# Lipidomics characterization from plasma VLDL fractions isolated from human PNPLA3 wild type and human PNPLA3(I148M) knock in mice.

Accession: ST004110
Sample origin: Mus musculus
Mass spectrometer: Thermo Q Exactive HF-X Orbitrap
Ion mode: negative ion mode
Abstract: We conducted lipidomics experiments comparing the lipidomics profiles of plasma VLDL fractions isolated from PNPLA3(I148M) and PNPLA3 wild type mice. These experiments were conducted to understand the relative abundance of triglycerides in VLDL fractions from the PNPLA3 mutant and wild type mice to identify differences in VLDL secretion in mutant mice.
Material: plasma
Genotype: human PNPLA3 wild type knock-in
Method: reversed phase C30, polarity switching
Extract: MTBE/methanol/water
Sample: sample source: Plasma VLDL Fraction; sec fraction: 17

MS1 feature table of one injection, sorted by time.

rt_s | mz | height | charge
442 | 294.9539 | 5.3e4 | -
443 | 299.0981 | 7.2e4 | -
443 | 540.8344 | 6.7e4 | -
443 | 623.8657 | 6.2e4 | -
443 | 692.7805 | 5.9e4 | -
443 | 602.9173 | 5.4e4 | -
444 | 793.6304 | 1.6e5 | 1
444 | 542.8540 | 8.9e4 | -
444 | 505.9042 | 8.7e4 | -
444 | 460.8921 | 6.6e4 | -
444 | 574.8194 | 5.9e4 | -
444 | 237.0756 | 5.6e4 | -
445 | 585.9102 | 8.6e4 | -
445 | 626.8557 | 6.6e4 | -
445 | 504.8776 | 6.3e4 | -
445 | 357.1169 | 6.0e4 | -
446 | 688.9585 | 5.8e4 | -
447 | 642.8076 | 1.6e5 | -
447 | 248.8304 | 1.1e5 | -
447 | 245.9891 | 8.7e4 | -
447 | 532.9320 | 6.1e4 | -
448 | 564.8955 | 9.0e4 | -
448 | 470.9133 | 7.8e4 | -
448 | 239.0673 | 5.5e4 | -
449 | 727.6500 | 7.4e4 | -
449 | 376.0677 | 5.5e4 | -
449 | 343.1243 | 7.0e4 | -
449 | 566.8924 | 6.3e4 | -
450 | 548.8832 | 1.0e5 | -
453 | 249.9640 | 9.1e4 | -
455 | 690.7842 | 1.0e5 | -
455 | 623.8653 | 7.4e4 | -
455 | 534.8671 | 6.1e4 | -
455 | 609.8496 | 5.7e4 | -
456 | 686.7897 | 7.8e4 | -
456 | 231.0487 | 6.5e4 | -
456 | 688.9579 | 6.0e4 | -
458 | 262.9898 | 9.9e4 | -
458 | 299.0981 | 7.1e4 | -
458 | 494.8529 | 6.2e4 | -
459 | 353.9547 | 6.5e4 | -
459 | 744.5989 | 6.3e4 | -
459 | 256.9556 | 5.8e4 | -
460 | 838.9490 | 7.7e4 | -
460 | 573.8919 | 6.0e4 | -
461 | 267.0680 | 8.2e4 | -
461 | 470.9129 | 5.9e4 | -
462 | 249.9637 | 7.9e4 | -
462 | 572.8222 | 6.7e4 | -
462 | 343.1243 | 6.4e4 | -
462 | 504.8765 | 6.2e4 | -
463 | 249.2139 | 9.6e4 | -
463 | 346.9973 | 7.3e4 | -
464 | 208.0726 | 9.4e4 | -
464 | 325.1845 | 7.2e4 | -
464 | 737.5825 | 5.9e4 | -
465 | 359.1083 | 9.2e4 | -
465 | 357.1168 | 7.0e4 | -
465 | 288.1404 | 6.8e4 | -
466 | 244.1140 | 8.4e4 | -
466 | 242.1767 | 8.4e4 | -
466 | 247.7949 | 7.9e4 | -
466 | 249.9636 | 7.6e4 | -
467 | 224.9667 | 1.2e5 | -
468 | 743.5962 | 1.2e5 | -
468 | 384.9486 | 7.3e4 | -
468 | 222.8786 | 5.6e4 | -
469 | 249.1162 | 9.5e4 | -
469 | 403.0935 | 8.0e4 | -
469 | 587.9066 | 7.9e4 | -
470 | 330.1121 | 8.8e4 | -
470 | 357.0650 | 6.9e4 | -
470 | 372.1275 | 6.0e4 | -
472 | 508.8933 | 6.6e4 | -
472 | 248.8303 | 1.0e5 | -
472 | 666.8466 | 7.3e4 | -
473 | 588.8359 | 9.6e4 | -
473 | 623.8658 | 7.1e4 | -
473 | 362.8762 | 6.9e4 | -
473 | 456.8984 | 5.9e4 | -
474 | 248.7303 | 1.2e5 | -
474 | 367.1356 | 6.5e4 | -
474 | 460.8920 | 6.5e4 | -
474 | 267.0680 | 6.2e4 | -
475 | 201.0990 | 7.9e4 | -
475 | 480.9612 | 5.3e4 | -
476 | 249.1205 | 8.7e4 | -
476 | 299.0981 | 7.8e4 | -
476 | 554.9395 | 7.3e4 | -
477 | 250.9806 | 7.3e4 | -
477 | 300.0816 | 6.1e4 | -
478 | 248.9372 | 1.7e5 | -
479 | 256.9556 | 7.3e4 | -
479 | 670.8393 | 7.2e4 | -
479 | 582.8828 | 6.6e4 | -
479 | 325.1845 | 1.0e5 | -
479 | 284.9430 | 8.8e4 | -
479 | 245.9891 | 8.1e4 | -
481 | 688.9576 | 6.3e4 | -
482 | 743.5957 | 9.2e4 | -
